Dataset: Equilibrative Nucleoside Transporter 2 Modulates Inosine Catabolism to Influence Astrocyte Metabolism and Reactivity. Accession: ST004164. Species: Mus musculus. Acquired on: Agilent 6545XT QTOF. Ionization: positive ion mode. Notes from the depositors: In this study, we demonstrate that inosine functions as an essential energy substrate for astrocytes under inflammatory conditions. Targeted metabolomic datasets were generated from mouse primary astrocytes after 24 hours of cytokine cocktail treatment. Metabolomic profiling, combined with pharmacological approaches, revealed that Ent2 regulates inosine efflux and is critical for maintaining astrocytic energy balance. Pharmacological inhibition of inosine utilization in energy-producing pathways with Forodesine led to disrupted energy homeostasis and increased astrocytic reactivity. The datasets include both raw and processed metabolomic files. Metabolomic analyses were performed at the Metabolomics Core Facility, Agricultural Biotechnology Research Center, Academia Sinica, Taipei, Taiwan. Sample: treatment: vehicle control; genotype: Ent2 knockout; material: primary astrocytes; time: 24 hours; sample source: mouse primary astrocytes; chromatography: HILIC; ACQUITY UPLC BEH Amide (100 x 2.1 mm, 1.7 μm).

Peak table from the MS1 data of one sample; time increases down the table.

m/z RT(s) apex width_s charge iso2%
712.219 464 8.7e2 4 - -
712.075 464 6.8e2 4 - -
147.169 464 5.9e2 59 - -
138.066 464 5.4e2 102 - -
155.070 464 3.3e2 8 - -
128.070 464 3.1e2 13 - -
180.904 464 2.6e2 3 - -
712.506 464 5.8e2 3 - -
712.649 464 4.8e2 3 - -
830.754 464 4.2e2 3 - -
830.588 464 3.5e2 2 3 -
250.987 464 3.4e2 7 - -
55.054 466 4.2e2 3 - -
135.044 467 3.1e2 4 - -
156.962 467 2.5e2 4 - -
124.076 467 3.0e2 3 - -
375.097 468 3.8e2 77 - -
107.086 468 3.4e2 6 - -
172.181 468 2.9e2 5 - -
156.147 468 2.9e2 2 - -
218.185 471 4.7e2 44 - -
714.977 471 4.8e2 6 - -
112.077 471 2.9e2 4 - -
155.069 471 2.9e2 3 - -
142.142 471 2.7e2 7 - -
137.096 471 2.6e2 5 - -
122.096 473 4.0e2 7 - -
130.159 473 3.8e2 28 - -
111.080 473 4.1e2 5 - -
152.070 475 3.0e2 3 - -
130.142 476 6.0e2 67 - -
101.060 476 5.3e2 160 - -
99.099 476 3.3e2 3 - -
781.516 476 5.1e2 10 - -
183.101 476 2.7e2 4 - -
180.998 477 3.8e2 27 - -
116.071 477 3.9e2 29 - -
139.075 477 3.4e2 8 - -
957.519 477 2.7e2 5 - -
956.849 478 3.0e2 5 - -
111.080 478 4.2e2 5 - -
955.409 479 7.1e2 18 - -
1072.087 479 2.9e2 5 - -
109.065 479 3.6e2 17 - -
716.557 479 3.1e2 5 - -
251.981 480 2.8e2 14 - -
714.477 481 7.0e2 7 - -
957.405 481 4.1e2 15 - -
180.998 481 3.3e2 2 - -
716.392 481 3.3e2 4 - -
781.609 481 6.8e2 24 - -
129.101 481 2.7e2 5 - -
859.770 482 3.9e2 3 - -
144.102 482 3.8e2 17 - -
1074.583 482 3.6e2 14 - -
715.145 482 3.3e2 4 - -
714.644 483 1.3e3 20 - -
781.518 483 7.6e2 20 - -
122.096 483 3.2e2 10 - -
139.076 483 2.8e2 6 - -
152.070 483 2.9e2 6 - -
857.470 484 1.3e3 22 - -
779.975 484 8.1e2 24 - -
136.062 484 6.1e2 74 - -
714.978 484 5.9e2 21 - -
1074.457 484 5.0e2 18 - -
957.073 484 4.7e2 18 - -
952.966 484 1.3e3 20 - -
857.170 484 7.0e2 13 2 -
857.771 484 6.3e2 25 - -
955.520 484 4.0e2 14 1 -
84.045 484 3.4e2 4 - -
1071.585 485 1.2e3 22 - -
955.297 485 7.1e2 24 - -
1071.836 485 7.0e2 25 - -
1074.207 485 6.4e2 20 - -
783.244 485 3.6e2 3 - -
1224.668 485 3.4e2 5 - -
953.077 485 9.1e2 22 - -
781.428 485 7.6e2 11 - -
779.246 485 6.6e2 25 - -
857.872 485 4.0e2 18 - -
857.270 486 1.3e3 15 - -
857.370 486 1.3e3 18 - -
714.811 486 1.3e3 18 - -
781.337 486 4.3e2 14 - -
1224.524 486 3.9e2 8 - -
957.185 486 3.6e2 18 - -
1224.379 486 3.4e2 15 - -
235.060 486 2.5e2 4 - -
955.187 486 1.0e3 18 - -
953.190 486 7.7e2 6 - -
952.187 486 7.1e2 18 - -
953.300 486 4.0e2 11 - -
783.426 486 2.9e2 10 - -
320.873 486 2.6e2 6 - -
128.070 486 2.4e2 2 - -
857.571 487 1.2e3 14 - -
111.080 487 4.0e2 6 - -
1071.209 487 6.4e2 19 - -
781.791 487 5.2e2 12 - -
714.392 487 3.0e2 4 - -
955.075 488 1.1e3 20 - -
1071.334 488 9.8e2 19 - -
954.853 488 8.4e2 19 - -
1072.085 488 4.5e2 12 - -
781.882 488 4.4e2 7 - -
716.641 488 4.2e2 18 - -
1071.459 488 1.2e3 18 - -
781.700 488 8.2e2 20 - -
782.967 488 3.8e2 3 - -
109.064 488 3.3e2 4 - -
112.076 488 2.3e2 3 - -
714.727 489 1.3e3 18 - -
779.885 489 1.3e3 20 - -
714.894 489 9.0e2 13 - -
956.626 489 4.8e2 18 3 -
1071.081 489 3.6e2 5 - -
1076.327 489 3.3e2 12 - -
1071.960 489 6.0e2 19 - -
1074.333 489 5.3e2 25 - -
716.476 489 4.3e2 9 - -
779.338 490 1.4e3 20 - -
954.741 490 5.4e2 19 - -
859.470 490 4.8e2 16 - -
956.738 490 4.5e2 16 - -
715.062 490 4.4e2 14 - -
909.718 490 4.2e2 7 3 -
859.668 490 5.3e2 22 - -
780.067 490 5.3e2 18 - -
859.769 490 4.3e2 7 - -
910.276 490 4.3e2 6 - -
1071.711 491 9.2e2 19 - -
909.828 491 5.2e2 10 - -
857.070 491 5.0e2 8 - -
859.369 491 4.8e2 5 - -
819.048 491 4.6e2 7 - -
819.148 491 4.3e2 9 - -
909.942 491 5.3e2 9 - -
1074.082 491 5.0e2 18 - -
819.248 491 4.9e2 6 - -
205.034 491 2.8e2 2 - -
954.964 492 1.1e3 20 - -
99.099 492 3.5e2 6 - -
1023.557 492 2.9e2 4 - -
714.561 492 9.4e2 20 - -
109.076 492 4.4e2 84 - -
142.142 492 2.8e2 4 - -
859.568 493 7.2e2 16 - -
127.075 493 3.2e2 7 - -
910.166 493 5.1e2 8 - -
716.727 494 4.5e2 3 - -
103.086 494 5.1e2 130 - -
79.054 494 3.2e2 10 - -
113.115 495 3.7e2 12 - -
109.064 495 3.4e2 11 - -
122.096 496 2.7e2 6 - -
111.080 497 4.4e2 14 - -
315.239 498 5.3e2 11 - -
304.899 499 3.6e2 7 - -
195.137 499 3.0e2 5 - -
116.071 501 2.9e2 16 - -
779.338 502 5.2e2 5 - -
153.091 502 3.6e2 10 - -
132.076 502 3.3e2 5 - -
155.070 502 2.9e2 7 - -
152.070 502 2.9e2 3 - -
205.035 503 3.3e2 10 - -
124.076 504 3.4e2 4 - -
235.060 504 2.9e2 6 - -
128.070 505 3.3e2 9 - -
113.114 505 2.2e2 3 - -
130.159 506 3.6e2 9 - -
139.075 507 3.7e2 19 - -
156.961 508 4.6e2 6 - -
91.054 509 5.0e2 131 - -
132.076 510 2.9e2 4 - -
251.982 510 2.8e2 5 - -
183.101 511 2.8e2 4 - -
84.045 511 2.8e2 9 - -
109.064 512 4.0e2 22 - -
127.075 512 3.4e2 17 - -
124.076 512 2.8e2 3 - -
763.402 513 4.4e2 10 - -
827.101 513 4.0e2 6 - -
111.080 514 5.0e2 19 - -
101.060 514 4.6e2 23 - -
991.920 515 5.8e2 13 - -
991.820 515 4.1e2 4 - -
137.097 515 3.6e2 10 - -
138.951 515 2.6e2 3 - -
708.802 516 4.7e2 10 - -
111.044 516 3.1e2 3 - -
902.201 516 3.7e2 6 - -
125.071 516 3.4e2 20 - -
992.320 517 4.6e2 38 - -
992.420 517 3.7e2 3 - -
152.070 517 2.8e2 3 - -
826.767 517 4.4e2 16 - -
763.481 517 4.3e2 17 - -
